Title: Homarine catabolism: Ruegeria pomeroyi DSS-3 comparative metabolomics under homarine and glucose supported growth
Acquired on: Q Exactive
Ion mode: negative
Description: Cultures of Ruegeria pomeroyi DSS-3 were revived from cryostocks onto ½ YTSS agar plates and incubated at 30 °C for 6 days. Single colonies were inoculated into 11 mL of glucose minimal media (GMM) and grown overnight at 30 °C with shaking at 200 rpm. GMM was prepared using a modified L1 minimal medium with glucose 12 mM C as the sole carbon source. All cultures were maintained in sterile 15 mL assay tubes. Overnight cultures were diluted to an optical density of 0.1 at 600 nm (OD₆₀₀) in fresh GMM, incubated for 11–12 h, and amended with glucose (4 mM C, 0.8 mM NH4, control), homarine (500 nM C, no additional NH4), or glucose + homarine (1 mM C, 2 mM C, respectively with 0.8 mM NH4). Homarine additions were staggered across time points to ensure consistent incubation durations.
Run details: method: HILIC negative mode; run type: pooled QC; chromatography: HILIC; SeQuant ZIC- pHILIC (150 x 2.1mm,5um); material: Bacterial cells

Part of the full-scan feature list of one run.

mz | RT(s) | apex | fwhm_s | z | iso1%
61.016 | 1290 | 1.3e5 | 1 | - | -
61.017 | 1291 | 9.0e4 | 2 | - | -
214.081 | 1291 | 6.0e4 | 4 | - | -
81.045 | 1292 | 3.0e5 | 2 | - | -
92.024 | 1292 | 2.3e5 | 16 | - | -
61.016 | 1292 | 1.4e5 | 1 | - | -
81.045 | 1295 | 2.7e5 | 3 | - | -
86.023 | 1295 | 1.8e5 | 12 | - | -
82.029 | 1295 | 2.4e5 | 7 | - | -
98.023 | 1295 | 2.0e5 | 8 | - | -
122.035 | 1295 | 1.9e5 | 4 | - | -
61.017 | 1295 | 1.5e5 | 3 | - | -
111.019 | 1295 | 8.6e4 | 15 | - | -
61.016 | 1295 | 7.7e4 | 2 | - | -
96.959 | 1296 | 1.8e5 | 10 | - | -
122.035 | 1297 | 1.8e5 | 1 | - | -
61.016 | 1297 | 5.9e4 | 2 | - | -
86.023 | 1297 | 1.6e5 | 2 | - | -
122.035 | 1300 | 1.8e5 | 3 | 1 | 7
61.017 | 1300 | 8.4e4 | 1 | - | -
75.007 | 1300 | 1.3e5 | 4 | - | -
122.035 | 1301 | 2.0e5 | 2 | 1 | 7
141.000 | 1302 | 5.6e4 | 14 | - | -
98.023 | 1302 | 2.3e5 | 7 | - | -
105.045 | 1302 | 1.7e5 | 53 | - | -
107.043 | 1302 | 1.0e5 | 42 | - | -
86.023 | 1302 | 1.6e5 | 5 | - | -
61.017 | 1302 | 1.4e5 | 1 | - | -
122.035 | 1303 | 1.8e5 | 1 | 1 | 6
118.040 | 1303 | 1.2e5 | 15 | - | -
68.013 | 1303 | 2.7e5 | 11 | - | -
134.035 | 1303 | 1.9e5 | 53 | - | -
214.081 | 1304 | 6.8e4 | 2 | - | -
61.017 | 1305 | 1.9e5 | 2 | - | -
75.007 | 1305 | 1.3e5 | 12 | - | -
61.001 | 1305 | 9.0e4 | 11 | - | -
61.016 | 1306 | 9.3e4 | 1 | - | -
145.051 | 1307 | 2.9e5 | 42 | - | -
61.017 | 1307 | 1.7e5 | 2 | - | -
133.051 | 1307 | 1.2e5 | 113 | - | -
137.035 | 1307 | 7.9e4 | 39 | - | -
111.019 | 1307 | 7.8e4 | 14 | - | -
90.008 | 1307 | 7.2e4 | 5 | - | -
81.045 | 1307 | 2.9e5 | 26 | - | -
122.035 | 1309 | 2.1e5 | 6 | - | -
74.023 | 1309 | 9.8e4 | 62 | - | -
96.008 | 1309 | 7.4e4 | 22 | - | -
61.017 | 1310 | 1.6e5 | 1 | - | -
214.080 | 1310 | 8.3e4 | 50 | - | -
61.017 | 1310 | 1.1e5 | 2 | - | -
140.045 | 1310 | 5.7e4 | 17 | - | -
98.023 | 1311 | 2.0e5 | 8 | - | -
214.081 | 1312 | 7.9e4 | 4 | - | -
68.013 | 1313 | 2.9e5 | 9 | - | -
96.976 | 1313 | 9.4e4 | 170 | - | -
98.023 | 1314 | 2.0e5 | 7 | - | -
96.959 | 1314 | 1.7e5 | 18 | - | -
120.055 | 1315 | 1.8e5 | 20 | - | -
61.017 | 1315 | 1.1e5 | 3 | - | -
80.964 | 1317 | 1.7e5 | 62 | - | -
101.060 | 1317 | 8.8e4 | 111 | - | -
61.017 | 1317 | 1.7e5 | 2 | - | -
86.023 | 1317 | 1.9e5 | 2 | - | -
118.040 | 1318 | 1.2e5 | 18 | - | -
82.029 | 1318 | 2.7e5 | 26 | - | -
92.024 | 1318 | 2.5e5 | 28 | - | -
122.035 | 1318 | 2.3e5 | 13 | 1 | 8
105.045 | 1318 | 1.6e5 | 12 | - | -
99.019 | 1318 | 1.2e5 | 108 | - | -
136.051 | 1320 | 2.4e5 | 31 | - | -
138.066 | 1320 | 8.7e4 | 41 | - | -
86.023 | 1321 | 2.0e5 | 13 | - | -
94.992 | 1321 | 2.1e5 | 2 | - | -
61.016 | 1322 | 8.6e4 | 2 | - | -
81.045 | 1322 | 3.0e5 | 2 | - | -
98.023 | 1322 | 1.9e5 | 3 | - | -
115.075 | 1323 | 1.3e5 | 36 | - | -
122.035 | 1323 | 2.0e5 | 5 | - | -
214.081 | 1323 | 5.9e4 | 4 | - | -
61.017 | 1324 | 8.6e4 | 2 | - | -
94.992 | 1325 | 2.4e5 | 6 | - | -
98.023 | 1325 | 2.0e5 | 9 | - | -
136.050 | 1326 | 2.0e5 | 6 | - | -
137.035 | 1327 | 8.4e4 | 28 | - | -
61.016 | 1327 | 7.7e4 | 1 | - | -
76.969 | 1328 | 1.9e5 | 47 | - | -
96.959 | 1328 | 1.7e5 | 9 | - | -
81.045 | 1329 | 2.5e5 | 2 | - | -
80.964 | 1329 | 1.5e5 | 4 | - | -
61.001 | 1329 | 7.5e4 | 20 | - | -
61.017 | 1329 | 1.5e5 | 2 | - | -
146.071 | 1329 | 6.0e4 | 5 | - | -
94.992 | 1330 | 2.1e5 | 1 | - | -
81.045 | 1330 | 2.5e5 | 2 | - | -
122.035 | 1330 | 2.0e5 | 4 | 1 | 8
144.056 | 1330 | 5.6e4 | 27 | - | -
214.081 | 1331 | 6.5e4 | 4 | - | -
61.017 | 1331 | 8.6e4 | 1 | - | -
86.023 | 1332 | 1.8e5 | 6 | - | -
94.992 | 1332 | 2.3e5 | 2 | - | -
68.013 | 1333 | 2.9e5 | 20 | - | -
105.045 | 1333 | 1.7e5 | 12 | - | -
138.066 | 1333 | 7.2e4 | 15 | - | -
112.984 | 1333 | 1.9e5 | 5 | - | -
61.016 | 1334 | 9.6e4 | 2 | - | -
110.035 | 1336 | 1.1e5 | 2 | - | -
98.023 | 1336 | 1.8e5 | 2 | - | -
96.959 | 1336 | 1.5e5 | 5 | - | -
61.017 | 1338 | 9.1e4 | 2 | - | -
92.024 | 1338 | 2.7e5 | 14 | - | -
122.035 | 1338 | 2.4e5 | 9 | - | -
95.024 | 1338 | 1.5e5 | 61 | - | -
123.055 | 1338 | 1.5e5 | 112 | - | -
97.039 | 1338 | 1.2e5 | 60 | - | -
82.029 | 1338 | 2.8e5 | 19 | 1 | 6
136.050 | 1338 | 2.6e5 | 18 | 1 | 7
86.023 | 1338 | 2.1e5 | 7 | - | -
99.019 | 1338 | 1.2e5 | 30 | - | -
98.023 | 1340 | 2.0e5 | 5 | - | -
61.017 | 1341 | 1.4e5 | 2 | - | -
214.081 | 1341 | 6.6e4 | 2 | - | -
96.959 | 1341 | 1.5e5 | 9 | - | -
61.017 | 1341 | 2.1e5 | 1 | - | -
81.045 | 1342 | 2.9e5 | 15 | - | -
112.984 | 1344 | 2.0e5 | 15 | - | -
61.017 | 1344 | 1.2e5 | 1 | - | -
122.966 | 1344 | 6.5e4 | 95 | - | -
146.965 | 1344 | 1.8e5 | 149 | - | -
105.045 | 1345 | 1.9e5 | 11 | - | -
98.023 | 1346 | 2.0e5 | 6 | - | -
122.035 | 1346 | 2.1e5 | 4 | - | -
86.023 | 1346 | 1.9e5 | 10 | - | -
98.023 | 1349 | 1.7e5 | 1 | - | -
214.081 | 1349 | 6.5e4 | 2 | - | -
80.964 | 1349 | 1.7e5 | 23 | - | -
122.035 | 1350 | 2.6e5 | 3 | - | -
82.029 | 1350 | 2.1e5 | 1 | - | -
92.024 | 1350 | 2.2e5 | 3 | - | -
94.992 | 1351 | 2.7e5 | 14 | - | -
96.959 | 1351 | 1.5e5 | 5 | - | -
61.016 | 1351 | 1.7e5 | 1 | - | -
122.035 | 1351 | 2.1e5 | 2 | - | -
111.055 | 1351 | 1.1e5 | 104 | - | -
61.017 | 1351 | 1.0e5 | 2 | - | -
61.001 | 1352 | 6.0e4 | 1 | - | -
112.984 | 1355 | 1.8e5 | 6 | - | -
86.023 | 1356 | 1.9e5 | 3 | - | -
61.017 | 1356 | 1.5e5 | 2 | - | -
120.055 | 1357 | 2.0e5 | 43 | - | -
122.035 | 1357 | 2.6e5 | 7 | - | -
95.024 | 1357 | 1.7e5 | 20 | - | -
82.040 | 1357 | 1.5e5 | 113 | - | -
81.045 | 1357 | 2.8e5 | 18 | - | -
117.927 | 1357 | 8.9e4 | 125 | - | -
214.081 | 1360 | 6.9e4 | 3 | - | -
94.992 | 1362 | 2.9e5 | 2 | - | -
112.984 | 1363 | 2.0e5 | 14 | - | -
61.016 | 1363 | 9.3e4 | 2 | - | -
145.051 | 1365 | 3.2e5 | 38 | - | -
122.035 | 1365 | 3.0e5 | 5 | - | -
92.024 | 1365 | 2.7e5 | 15 | - | -
61.001 | 1365 | 9.6e4 | 5 | - | -
115.075 | 1365 | 1.2e5 | 39 | - | -
92.049 | 1365 | 8.6e4 | 194 | - | -
86.023 | 1366 | 2.4e5 | 6 | - | -
65.013 | 1367 | 3.5e5 | 16 | - | -
92.024 | 1367 | 3.0e5 | 3 | - | -
136.050 | 1367 | 3.0e5 | 17 | - | -
95.024 | 1367 | 2.1e5 | 7 | - | -
214.080 | 1367 | 8.8e4 | 43 | - | -
61.017 | 1367 | 8.6e4 | 3 | - | -
96.959 | 1368 | 1.8e5 | 18 | - | -
61.017 | 1368 | 1.1e5 | 1 | - | -
88.003 | 1369 | 7.1e4 | 102 | - | -
82.029 | 1369 | 3.6e5 | 19 | - | -
98.023 | 1369 | 2.8e5 | 26 | - | -
61.016 | 1370 | 1.2e5 | 1 | - | -
96.959 | 1371 | 1.7e5 | 13 | - | -
105.045 | 1372 | 2.3e5 | 4 | - | -
93.008 | 1372 | 1.3e5 | 20 | - | -
61.017 | 1373 | 3.2e5 | 1 | - | -
75.007 | 1373 | 1.8e5 | 60 | - | -
110.043 | 1373 | 6.6e4 | 16 | - | -
86.023 | 1373 | 2.7e5 | 4 | - | -
100.984 | 1373 | 1.1e5 | 190 | - | -
123.019 | 1373 | 8.0e4 | 13 | - | -
211.911 | 1373 | 6.2e4 | 3 | - | -
121.040 | 1375 | 1.8e5 | 18 | - | -
112.984 | 1375 | 1.9e5 | 8 | - | -
162.959 | 1375 | 7.1e4 | 113 | - | -
118.040 | 1375 | 1.8e5 | 23 | 1 | 9
214.080 | 1376 | 9.0e4 | 23 | - | -
131.035 | 1376 | 1.9e5 | 29 | - | -
121.039 | 1377 | 1.7e5 | 2 | - | -
61.017 | 1377 | 1.0e5 | 1 | - | -
65.013 | 1378 | 3.3e5 | 10 | - | -
91.021 | 1378 | 8.9e4 | 99 | - | -
105.045 | 1378 | 2.3e5 | 9 | - | -
93.008 | 1379 | 1.2e5 | 4 | - | -
111.019 | 1379 | 1.6e5 | 15 | - | -
135.055 | 1379 | 6.3e4 | 20 | - | -
61.016 | 1380 | 8.3e4 | 1 | - | -
122.966 | 1380 | 6.2e4 | 16 | - | -
146.035 | 1380 | 1.0e5 | 13 | - | -
110.043 | 1381 | 7.5e4 | 5 | - | -
75.007 | 1381 | 1.8e5 | 7 | - | -
61.017 | 1382 | 8.2e4 | 3 | - | -
95.024 | 1382 | 2.4e5 | 13 | - | -
137.035 | 1383 | 1.8e5 | 19 | - | -
143.915 | 1384 | 8.7e4 | 82 | - | -
81.045 | 1385 | 3.1e5 | 21 | - | -
121.051 | 1385 | 2.0e5 | 32 | - | -
105.045 | 1386 | 2.4e5 | 4 | - | -
97.039 | 1386 | 2.1e5 | 23 | - | -
61.001 | 1386 | 7.3e4 | 2 | - | -
124.050 | 1386 | 2.2e5 | 26 | - | -
86.023 | 1386 | 3.4e5 | 14 | - | -
61.017 | 1386 | 2.3e5 | 2 | - | -
105.045 | 1387 | 2.4e5 | 1 | - | -
99.925 | 1387 | 8.9e4 | 52 | - | -
99.019 | 1388 | 2.3e5 | 20 | - | -
74.992 | 1388 | 5.6e4 | 5 | - | -
118.040 | 1388 | 1.9e5 | 11 | 1 | 12
105.045 | 1389 | 2.8e5 | 2 | - | -
61.016 | 1390 | 2.0e5 | 1 | - | -
156.942 | 1390 | 1.5e5 | 120 | - | -
122.966 | 1390 | 5.8e4 | 16 | - | -
112.984 | 1390 | 2.2e5 | 32 | - | -
61.017 | 1391 | 1.9e5 | 2 | - | -
105.045 | 1391 | 2.4e5 | 3 | - | -
130.040 | 1391 | 2.1e5 | 33 | 1 | 8
186.078 | 1391 | 7.3e4 | 67 | - | -
107.024 | 1391 | 3.6e5 | 16 | - | -
81.045 | 1391 | 3.5e5 | 9 | - | -
95.024 | 1391 | 3.2e5 | 9 | - | -
125.034 | 1391 | 2.8e5 | 21 | - | -
75.007 | 1391 | 1.9e5 | 10 | - | -
93.008 | 1391 | 1.7e5 | 13 | - | -
110.035 | 1392 | 1.9e5 | 3 | - | -
61.001 | 1393 | 5.9e4 | 3 | - | -
105.045 | 1393 | 2.8e5 | 3 | - | -
118.040 | 1393 | 2.3e5 | 6 | - | -
61.017 | 1393 | 2.1e5 | 3 | - | -
90.008 | 1393 | 1.6e5 | 13 | - | -
123.019 | 1393 | 1.2e5 | 14 | - | -
101.034 | 1393 | 6.8e4 | 17 | - | -
137.046 | 1395 | 8.0e4 | 16 | - | -
61.017 | 1395 | 2.4e5 | 2 | - | -
97.039 | 1396 | 2.6e5 | 11 | - | -
65.997 | 1396 | 2.8e5 | 17 | - | -
108.055 | 1396 | 6.3e4 | 22 | - | -
93.008 | 1397 | 2.2e5 | 5 | - | -
119.024 | 1397 | 1.9e5 | 18 | - | -
61.017 | 1397 | 1.8e5 | 2 | - | -
117.020 | 1397 | 5.6e4 | 10 | - | -
75.007 | 1397 | 2.2e5 | 5 | - | -
222.914 | 1397 | 8.3e4 | 39 | - | -
99.019 | 1398 | 3.1e5 | 2 | - | -
61.036 | 1398 | 5.6e4 | 3 | - | -
101.034 | 1398 | 7.3e4 | 5 | - | -
137.035 | 1399 | 2.6e5 | 19 | - | -
135.055 | 1399 | 8.8e4 | 20 | - | -
110.035 | 1399 | 3.4e5 | 12 | - | -
74.023 | 1399 | 2.9e5 | 18 | - | -
123.019 | 1399 | 1.5e5 | 6 | - | -
61.017 | 1400 | 1.6e5 | 1 | - | -
99.019 | 1400 | 3.2e5 | 3 | - | -
120.971 | 1402 | 8.7e4 | 106 | - | -
61.001 | 1402 | 6.6e4 | 3 | - | -
124.050 | 1403 | 3.4e5 | 18 | - | -
105.045 | 1403 | 3.4e5 | 9 | - | -
129.029 | 1403 | 1.2e5 | 13 | - | -
88.039 | 1403 | 7.9e4 | 51 | - | -
151.061 | 1403 | 7.6e4 | 18 | - | -
74.993 | 1403 | 6.9e4 | 37 | - | -
150.030 | 1404 | 1.6e5 | 16 | - | -
133.059 | 1404 | 7.3e4 | 30 | - | -
214.081 | 1404 | 6.8e4 | 20 | - | -
61.001 | 1404 | 9.4e4 | 19 | - | -
110.035 | 1405 | 3.5e5 | 1 | - | -
123.030 | 1405 | 6.1e4 | 7 | - | -
61.017 | 1405 | 1.7e5 | 4 | - | -
73.016 | 1405 | 1.4e5 | 11 | - | -
93.008 | 1405 | 3.1e5 | 7 | - | -
61.017 | 1406 | 1.7e5 | 1 | - | -
74.023 | 1406 | 3.3e5 | 5 | - | -
99.055 | 1407 | 5.8e4 | 16 | - | -
124.050 | 1408 | 3.5e5 | 4 | - | -
116.024 | 1408 | 1.4e5 | 18 | - | -
100.039 | 1408 | 1.4e5 | 25 | - | -
61.017 | 1408 | 1.3e5 | 3 | - | -
88.003 | 1408 | 9.1e4 | 40 | - | -
216.088 | 1408 | 7.4e4 | 24 | - | -
214.081 | 1408 | 6.8e4 | 6 | - | -
172.969 | 1409 | 6.5e4 | 65 | - | -
146.965 | 1409 | 9.9e4 | 25 | - | -
100.984 | 1410 | 1.2e5 | 68 | - | -
112.003 | 1410 | 8.0e4 | 12 | - | -
123.030 | 1410 | 7.3e4 | 4 | - | -
96.968 | 1410 | 1.9e5 | 86 | - | -
72.008 | 1411 | 1.2e5 | 13 | - | -
61.017 | 1411 | 1.1e5 | 3 | - | -
96.976 | 1411 | 8.5e4 | 69 | - | -
94.029 | 1411 | 2.2e5 | 23 | - | -
120.055 | 1412 | 3.0e5 | 47 | - | -
121.028 | 1412 | 6.2e4 | 13 | - | -
214.081 | 1412 | 6.6e4 | 3 | - | -
61.036 | 1413 | 7.4e4 | 2 | - | -
156.907 | 1413 | 1.0e5 | 26 | - | -
112.984 | 1413 | 2.2e5 | 4 | - | -
99.055 | 1413 | 6.2e4 | 4 | - | -
61.115 | 1413 | 5.8e4 | 10 | - | -
111.055 | 1414 | 2.6e5 | 6 | - | -
61.017 | 1414 | 1.7e5 | 3 | - | -
112.003 | 1414 | 9.3e4 | 3 | - | -
120.055 | 1414 | 3.2e5 | 8 | - | -
101.023 | 1415 | 1.5e5 | 29 | - | -
61.017 | 1416 | 1.4e5 | 1 | - | -
214.081 | 1416 | 6.5e4 | 4 | - | -
123.055 | 1416 | 2.9e5 | 36 | - | -
61.017 | 1416 | 1.8e5 | 2 | - | -
172.062 | 1416 | 7.7e4 | 53 | - | -
121.051 | 1416 | 2.9e5 | 32 | - | -
127.050 | 1416 | 2.2e5 | 22 | - | -
137.046 | 1416 | 1.2e5 | 16 | - | -
78.958 | 1416 | 5.9e4 | 59 | - | -
127.014 | 1417 | 8.5e4 | 11 | - | -
118.040 | 1418 | 2.9e5 | 26 | - | -
201.077 | 1419 | 9.0e4 | 57 | - | -
214.080 | 1419 | 6.0e4 | 8 | - | -
112.003 | 1420 | 1.1e5 | 6 | - | -
123.019 | 1420 | 2.9e5 | 19 | - | -
76.969 | 1420 | 1.8e5 | 106 | - | -
173.082 | 1420 | 5.7e4 | 55 | - | -
135.038 | 1421 | 5.5e4 | 12 | - | -
95.979 | 1421 | 1.4e5 | 110 | - | -
118.040 | 1422 | 3.0e5 | 6 | 1 | 9
61.017 | 1422 | 2.0e5 | 3 | - | -
61.115 | 1422 | 6.7e4 | 5 | - | -
61.001 | 1423 | 1.3e5 | 15 | - | -
76.987 | 1423 | 3.2e5 | 8 | - | -
120.055 | 1424 | 3.4e5 | 20 | - | -
123.055 | 1424 | 3.2e5 | 9 | - | -
114.018 | 1424 | 3.3e5 | 23 | - | -
127.050 | 1424 | 2.9e5 | 8 | - | -
115.075 | 1424 | 1.3e5 | 74 | - | -
130.040 | 1424 | 2.9e5 | 42 | - | -
61.017 | 1426 | 1.8e5 | 1 | - | -
95.060 | 1426 | 5.7e4 | 86 | - | -
121.028 | 1427 | 6.9e4 | 4 | - | -
61.036 | 1427 | 6.1e4 | 6 | - | -
214.080 | 1427 | 5.6e4 | 8 | - | -
72.992 | 1428 | 3.3e5 | 13 | - | -
61.017 | 1428 | 2.6e5 | 2 | - | -
144.056 | 1428 | 1.1e5 | 36 | - | -
158.035 | 1428 | 8.0e4 | 27 | - | -
112.050 | 1428 | 6.8e4 | 21 | - | -
101.060 | 1428 | 1.0e5 | 38 | - | -
61.017 | 1428 | 2.1e5 | 2 | - | -
123.019 | 1429 | 3.5e5 | 8 | - | -
133.051 | 1429 | 2.5e5 | 115 | - | -
135.055 | 1429 | 1.5e5 | 96 | - | -
116.034 | 1429 | 1.2e5 | 20 | - | -
87.044 | 1429 | 1.1e5 | 105 | - | -
96.976 | 1429 | 7.8e4 | 33 | - | -
61.017 | 1429 | 2.3e5 | 2 | - | -
129.029 | 1429 | 1.8e5 | 29 | - | -
116.024 | 1429 | 1.7e5 | 21 | - | -
90.008 | 1430 | 2.7e5 | 28 | - | -
141.029 | 1430 | 2.0e5 | 23 | - | -
134.071 | 1430 | 8.2e4 | 85 | - | -
164.082 | 1430 | 5.8e4 | 5 | - | -
214.081 | 1430 | 6.9e4 | 8 | - | -
118.040 | 1430 | 3.3e5 | 6 | - | -
98.035 | 1430 | 2.2e5 | 27 | - | -
159.067 | 1430 | 1.9e5 | 116 | - | -
157.051 | 1430 | 1.7e5 | 102 | - | -
116.024 | 1430 | 1.6e5 | 3 | - | -
171.067 | 1430 | 1.5e5 | 80 | - | -
137.054 | 1430 | 1.0e5 | 25 | - | -
175.062 | 1431 | 3.6e5 | 102 | - | -
123.055 | 1431 | 3.4e5 | 4 | - | -
121.051 | 1431 | 2.9e5 | 23 | - | -
162.066 | 1431 | 2.8e5 | 95 | 1 | 11
187.062 | 1431 | 1.9e5 | 103 | 1 | 15
173.046 | 1431 | 1.8e5 | 97 | - | -
116.034 | 1431 | 1.2e5 | 6 | - | -
199.062 | 1431 | 6.3e4 | 11 | - | -
137.046 | 1431 | 1.4e5 | 16 | - | -
61.017 | 1432 | 1.6e5 | 1 | - | -
111.055 | 1432 | 2.8e5 | 25 | - | -
189.077 | 1432 | 2.0e5 | 103 | - | -
115.050 | 1432 | 1.1e5 | 21 | - | -
103.014 | 1432 | 6.1e4 | 14 | - | -
228.089 | 1432 | 5.8e4 | 14 | - | -
202.073 | 1432 | 1.2e5 | 65 | - | -
146.071 | 1432 | 8.3e4 | 59 | - | -
214.081 | 1434 | 6.6e4 | 11 | - | -
118.040 | 1434 | 3.1e5 | 2 | 1 | 9
82.040 | 1434 | 2.9e5 | 27 | - | -
